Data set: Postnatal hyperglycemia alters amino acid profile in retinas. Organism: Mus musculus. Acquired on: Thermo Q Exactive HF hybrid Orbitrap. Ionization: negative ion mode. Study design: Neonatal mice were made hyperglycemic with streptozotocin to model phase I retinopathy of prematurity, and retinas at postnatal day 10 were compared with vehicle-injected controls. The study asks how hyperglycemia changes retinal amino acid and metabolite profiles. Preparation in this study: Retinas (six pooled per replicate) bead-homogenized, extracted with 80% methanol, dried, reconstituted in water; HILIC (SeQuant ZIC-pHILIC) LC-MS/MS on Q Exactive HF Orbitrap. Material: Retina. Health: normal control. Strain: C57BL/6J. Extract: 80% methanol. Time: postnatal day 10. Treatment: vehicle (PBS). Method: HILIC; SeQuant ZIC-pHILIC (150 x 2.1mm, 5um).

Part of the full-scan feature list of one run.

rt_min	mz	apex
2.45	772.5299	4.3e4
2.45	293.1793	3.0e4
2.45	750.5458	2.1e4
2.47	762.5091	1.3e5
2.47	223.0277	9.2e4
2.47	894.5882	5.9e4
2.47	240.0586	4.8e4
2.47	564.5362	4.6e4
2.47	788.5243	4.5e4
2.47	166.0394	3.6e4
2.47	401.2001	3.3e4
2.47	314.0774	3.1e4
2.47	107.0154	2.9e4
2.47	404.7606	2.7e4
2.47	315.0750	2.5e4
2.47	834.5085	2.4e4
2.47	353.2155	2.1e4
2.47	309.1742	2.0e4
2.47	749.5328	1.8e4
2.47	178.0805	1.7e4
2.51	746.5139	9.5e4
2.51	793.5440	5.9e4
2.51	387.1845	5.5e4
2.51	870.5882	4.4e4
2.51	774.5458	4.2e4
2.51	536.5050	3.7e4
2.51	843.5598	3.3e4
2.51	297.0469	2.7e4
2.51	849.6072	2.6e4
2.51	149.0084	2.6e4
2.51	716.5245	2.4e4
2.51	938.5571	1.9e4
2.53	265.1476	1.6e5
2.53	373.1687	1.3e5
2.53	866.5564	1.0e5
2.53	818.5567	5.3e4
2.53	722.5143	3.2e4
2.53	250.1445	3.2e4
2.53	337.1840	3.0e4
2.53	183.0104	2.6e4
2.53	321.2196	1.8e4
2.53	331.2639	1.7e4
2.56	106.0599	8.3e4
2.56	116.9333	6.8e4
2.56	323.1683	6.3e4
2.56	311.2690	4.1e4
2.56	80.0242	4.0e4
2.56	764.5108	1.8e4
2.56	447.0639	1.7e4
2.59	309.1527	1.2e5
2.59	283.1371	1.1e5
2.59	359.1532	6.8e4
2.59	848.6041	3.9e4
2.59	339.2325	3.8e4
2.59	336.3268	3.6e4
2.59	748.5282	3.0e4
2.59	152.0818	2.8e4
2.59	67.0289	2.6e4
2.59	125.8979	2.5e4
2.59	329.2482	2.1e4
2.59	177.0408	2.0e4
2.59	222.8527	1.9e4
2.59	93.0276	1.8e4
2.59	343.2276	1.7e4
2.61	821.5755	1.4e5
2.61	213.0887	1.4e5
2.61	792.5409	1.4e5
2.61	281.1214	1.2e5
2.61	106.0201	1.0e5
2.61	766.5235	8.7e4
2.61	164.0818	7.3e4
2.61	297.2434	6.3e4
2.61	842.5567	5.7e4
2.61	301.2169	4.0e4
2.61	119.0351	3.9e4
2.61	227.1044	3.8e4
2.61	846.5878	3.4e4
2.61	122.0711	3.1e4
2.61	354.3376	3.1e4
2.61	291.1600	2.9e4
2.61	147.0302	2.5e4
2.61	819.5599	2.4e4
2.61	239.1395	2.4e4
2.61	297.0606	2.4e4
2.61	122.0541	2.1e4
2.61	738.5095	1.9e4
2.61	341.1788	1.7e4
2.64	249.1525	1.0e5
2.64	249.1856	1.0e5
2.64	277.1442	7.9e4
2.64	548.2186	7.4e4
2.64	447.1341	6.7e4
2.64	449.1499	5.4e4
2.64	277.2169	4.5e4
2.64	247.1699	4.3e4
2.64	241.2168	4.2e4
2.64	251.2012	3.8e4
2.64	121.0283	3.8e4
2.64	345.2432	3.3e4
2.64	319.2274	3.0e4
2.64	235.1698	2.9e4
2.64	327.1634	2.9e4
2.64	319.1911	2.7e4
2.64	209.0846	2.7e4
2.64	436.2450	2.7e4
2.64	370.2961	2.7e4
2.64	289.0902	2.3e4
2.64	373.0450	2.3e4
2.64	278.1155	2.2e4
2.64	267.1963	2.1e4
2.66	225.1854	1.4e5
2.66	106.0591	7.9e4
2.66	293.2119	6.4e4
2.66	233.1541	4.6e4
2.66	94.0035	2.8e4
2.66	235.1367	2.6e4
2.66	312.2904	2.2e4
2.66	209.1540	2.2e4
2.66	299.2588	2.1e4
2.66	179.0564	1.9e4
2.66	176.0931	1.8e4
2.69	309.1704	1.5e5
2.69	248.0796	1.1e5
2.69	319.1547	6.4e4
2.69	213.1853	6.1e4
2.69	269.2119	5.4e4
2.69	239.1283	5.0e4
2.69	271.2276	4.6e4
2.69	241.1804	3.2e4
2.69	119.0491	2.7e4
2.69	205.1590	2.4e4
2.69	195.1382	2.3e4
2.69	97.0283	2.3e4
2.69	279.1962	2.3e4
2.69	269.1391	1.8e4
2.69	275.0746	1.8e4
2.71	197.1539	1.5e5
2.71	210.1063	5.0e4
2.71	295.1548	4.4e4
2.71	215.1646	4.2e4
2.71	239.1647	4.1e4
2.71	307.1547	3.9e4
2.71	315.2539	3.9e4
2.71	244.1372	3.8e4
2.71	253.1441	3.4e4
2.71	568.2682	2.9e4
2.71	134.0541	2.8e4
2.71	429.1551	2.7e4
2.71	263.0744	2.4e4
2.71	243.1961	2.2e4
2.71	151.0695	2.1e4
2.71	255.1592	2.0e4
2.74	185.1538	1.6e5
2.74	220.1461	6.4e4
2.74	249.1491	4.1e4
2.74	241.0716	3.1e4
2.74	134.8636	2.5e4
2.74	313.2382	2.3e4
2.74	207.1383	2.3e4
2.74	336.1272	2.1e4
2.74	237.1490	2.0e4
2.77	215.9698	7.1e4
2.77	241.1440	4.0e4
2.77	321.1703	2.7e4
2.77	217.9668	2.6e4
2.77	211.1333	2.4e4
2.77	311.2226	1.9e4
2.77	201.1488	1.8e4
2.77	296.1322	1.8e4
2.79	524.2784	1.2e5
2.79	239.1582	1.0e5
2.79	298.1445	3.9e4
2.79	299.0261	3.3e4
2.79	183.1381	2.7e4
2.79	291.1236	2.2e4
2.79	223.1333	1.8e4
2.79	325.1657	1.8e4
2.82	169.1224	5.0e4
2.82	213.1489	4.0e4
2.82	619.2891	2.3e4
2.82	315.1964	2.1e4
2.82	599.3204	1.9e4
2.82	213.1424	1.8e4
2.84	187.1330	5.8e4
2.84	196.0242	2.4e4
2.84	134.8650	1.7e4
2.87	227.0708	1.6e5
2.87	132.8667	4.0e4
2.87	333.1973	2.5e4
2.87	153.0910	2.4e4
2.87	311.1860	2.2e4
2.87	257.9671	2.0e4
2.87	277.1079	2.0e4
2.87	163.1117	1.9e4
2.87	229.1439	1.7e4
2.89	480.3095	5.3e4
2.89	155.1067	5.2e4
2.89	500.2786	4.3e4
2.89	166.0394	3.8e4
2.89	270.1166	3.1e4
2.89	556.3258	3.1e4
2.89	285.1817	2.2e4
2.89	149.0085	1.7e4
2.92	221.0812	7.8e4
2.92	256.1007	4.7e4
2.92	305.1181	3.9e4
2.92	315.1746	3.7e4
2.92	199.1331	2.9e4
2.92	153.0178	2.7e4
2.92	155.0134	2.5e4
2.92	329.2330	2.3e4
2.92	174.0238	2.2e4
2.92	133.0115	2.1e4
2.92	148.0249	2.0e4
2.92	220.1006	1.9e4
2.92	116.0705	1.8e4
2.95	177.0910	3.7e4
2.95	201.1124	3.5e4
2.95	141.1022	1.8e4
2.98	173.1173	8.0e4
2.98	116.9274	4.2e4
2.98	202.0535	3.0e4
2.98	452.2782	2.1e4
3.00	194.1290	2.1e4
3.00	353.2331	1.8e4
3.00	301.1574	1.7e4
3.02	165.0546	3.4e4
3.02	156.0589	3.3e4
3.05	198.0698	9.4e4
3.05	185.1173	4.6e4
3.07	141.0909	5.3e4
3.07	321.1916	2.6e4
3.09	171.0951	7.9e4
3.09	170.9845	2.2e4
3.12	179.0704	2.8e4
3.12	237.1127	2.1e4
3.14	207.1019	2.8e4
3.14	225.1125	2.0e4
3.16	159.1016	1.4e5
3.16	225.0069	6.6e4
3.16	313.1192	4.8e4
3.16	178.0864	4.2e4
3.16	188.0741	3.6e4
3.16	184.9670	3.3e4
3.16	159.0835	2.8e4
3.16	400.1910	2.4e4
3.16	212.0742	2.3e4
3.16	286.1293	2.2e4
3.16	245.1389	2.1e4
3.16	228.0741	1.9e4
3.19	246.1131	3.2e4
3.19	260.0957	2.3e4
3.19	155.1178	2.2e4
3.19	213.1125	2.0e4
3.21	188.0377	6.2e4
3.21	369.2280	3.7e4
3.21	182.0926	2.7e4
3.23	145.0858	1.2e5
3.23	279.0331	8.9e4
3.23	106.0205	7.7e4
3.23	127.0753	1.9e4
3.26	237.1239	1.6e5
3.26	159.0586	1.0e5
3.26	185.0268	7.5e4
3.26	514.3247	7.1e4
3.26	263.1497	5.0e4
3.26	917.9830	4.2e4
3.28	165.0546	1.6e5
3.28	157.0858	1.3e5
3.28	228.0884	9.0e4
3.28	182.0448	5.7e4
3.31	628.5153	9.3e4
3.31	209.9891	8.5e4
3.31	280.1219	6.4e4
3.31	199.0605	4.3e4
3.33	226.2678	8.7e4
3.33	283.1183	6.2e4
3.33	88.3863	4.9e4
3.33	238.1270	4.9e4
3.36	100.5638	7.2e4
3.36	279.3447	7.0e4
3.36	133.8864	7.0e4
3.36	157.1311	6.5e4
3.36	187.0000	4.9e4
3.36	78.2933	4.8e4
3.36	69.8356	4.5e4
3.39	112.0506	1.3e5
3.39	461.7693	8.5e4
3.39	186.9980	8.5e4
3.39	905.0548	7.9e4
3.39	178.0224	7.4e4
3.39	115.4429	7.3e4
3.39	157.1300	6.9e4
3.39	206.0461	6.0e4
3.39	69.8359	5.3e4
3.41	144.9743	1.6e5
3.41	112.6545	1.5e5
3.41	113.3147	1.2e5
3.41	222.0257	1.2e5
3.41	353.5434	8.5e4
3.43	222.8489	1.0e5
3.43	113.3158	9.7e4
3.43	156.9420	7.7e4
3.43	229.9356	6.2e4
3.45	279.3411	5.7e4
3.47	166.9563	1.3e5
3.47	80.0106	9.4e4
3.47	114.0100	6.1e4
3.47	229.0283	4.6e4
3.50	213.0549	5.9e4
3.50	165.0546	4.2e4
3.52	112.9193	1.5e5
3.52	135.0439	1.4e5
3.52	294.9032	6.0e4
3.52	98.9657	2.7e4
3.52	258.9207	2.4e4
3.54	160.0427	1.4e5
3.56	134.0058	5.0e4
3.56	130.0862	3.5e4
3.56	216.0804	2.5e4
3.58	228.9312	1.4e5
3.58	217.0645	9.3e4
3.58	185.0818	2.7e4
3.58	155.0702	2.0e4
3.61	162.9590	1.5e5
3.61	131.0702	1.3e5
3.61	220.0642	6.4e4
3.61	116.9333	5.0e4
3.61	256.2359	3.9e4
3.61	171.0111	3.0e4
3.61	123.0300	2.4e4
3.61	199.0061	2.1e4
3.61	179.0555	2.0e4
3.63	216.0883	9.4e4
3.63	161.0822	9.0e4
3.63	84.0191	8.3e4
3.63	228.0885	5.8e4
3.63	104.0242	4.7e4
3.63	135.0301	4.7e4
3.63	133.0589	4.5e4
3.63	80.0242	4.1e4
3.63	110.0430	4.1e4
3.63	185.0823	4.1e4
3.63	188.0932	4.0e4
3.63	69.0082	3.5e4
3.63	132.0385	3.4e4
3.63	123.0664	3.3e4
3.63	147.0296	3.3e4
3.63	94.0287	3.2e4
3.63	94.0035	3.0e4
3.63	255.0996	3.0e4
3.63	137.0708	2.8e4
3.63	109.0509	2.7e4
3.63	141.0658	2.7e4
3.63	205.0722	2.7e4
3.63	126.0297	2.6e4
3.63	226.0727	2.6e4
3.63	242.1042	2.5e4
3.63	179.0104	2.1e4
3.63	166.9767	2.1e4
3.63	207.0879	2.1e4
3.63	91.0049	2.0e4
3.63	312.0109	1.9e4
3.63	220.0832	1.9e4
3.63	137.0538	1.9e4
3.63	174.0410	1.8e4
3.63	120.0435	1.7e4
3.63	215.0930	1.7e4
3.67	112.9626	1.6e5
3.70	113.0066	1.5e5
3.70	105.9957	3.1e4
3.72	122.9664	8.9e4
3.72	93.0178	5.5e4
3.72	166.9774	4.6e4
3.74	246.9913	3.0e4
3.81	147.0302	1.7e4
3.83	188.0932	2.8e4
3.85	113.0060	5.6e4
3.90	119.0351	1.9e4
3.90	269.1153	1.8e4
3.92	161.0458	8.6e4
3.92	106.0198	7.8e4
3.92	99.0188	3.1e4
3.92	154.0611	2.4e4
3.92	138.0297	2.1e4
3.94	143.0352	2.2e4
3.97	185.0824	3.5e4
3.97	188.9854	2.7e4
3.97	187.0809	2.2e4
3.99	139.0059	3.9e4
3.99	180.0149	2.5e4
3.99	94.9961	1.8e4
4.01	127.0501	4.0e4
4.01	359.0778	2.1e4
4.03	116.9333	1.3e5
4.03	107.9329	7.2e4
4.03	196.8659	3.7e4
4.03	132.8667	3.2e4
4.06	106.0594	6.9e4
4.06	98.9479	4.7e4
